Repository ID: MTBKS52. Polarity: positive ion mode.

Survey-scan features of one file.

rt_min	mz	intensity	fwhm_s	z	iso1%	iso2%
17.77	696.662	7.6e1	5	-	-	-
17.77	508.485	7.3e1	5	-	-	-
17.77	498.509	6.2e1	4	-	-	-
17.77	541.546	5.7e1	6	-	-	-
17.77	670.625	9.0e1	7	-	-	-
17.77	551.536	8.1e1	8	-	-	-
17.77	655.599	7.6e1	7	-	-	-
17.77	523.508	6.0e1	3	-	-	-
17.78	575.529	9.9e1	6	-	-	-
17.78	534.509	9.2e1	4	-	-	-
17.78	115.088	8.3e1	4	-	-	-
17.78	601.539	7.7e1	5	-	-	-
17.78	547.497	7.1e1	4	-	-	-
17.78	506.467	5.5e1	5	-	-	-
17.82	192.984	8.3e1	2	-	-	-
17.82	109.965	7.1e1	2	-	-	-
17.82	486.816	5.7e1	4	-	-	-
17.83	104.507	5.7e1	2	-	-	-
17.83	285.902	5.2e1	3	-	-	-
17.83	183.974	6.0e1	4	-	-	-
17.83	178.999	5.0e1	4	-	-	-
17.84	169.984	9.1e1	9	-	-	-
17.84	112.961	7.4e1	6	-	-	-
17.84	138.989	5.7e1	5	-	-	-
17.85	110.520	5.3e1	14	-	-	-
17.88	153.010	2.3e1	4	-	-	-
17.88	282.915	6.9e1	4	-	-	-
17.88	190.999	1.3e1	5	-	-	-
17.89	213.892	6.7e1	4	-	-	-
17.89	165.986	4.3e1	7	-	-	-
17.89	435.750	2.2e1	5	-	-	-
17.90	133.931	9.6e1	3	-	-	-
17.90	294.866	7.7e1	4	-	-	-
17.91	296.861	3.0e1	7	-	-	-
17.91	353.791	1.9e1	4	-	-	-
17.91	470.790	1.4e1	5	-	-	-
17.92	129.955	3.3e1	3	-	-	-
17.92	404.805	2.6e1	3	-	-	-
17.93	171.999	7.3e1	15	-	-	-
17.93	406.794	2.9e1	2	-	-	-
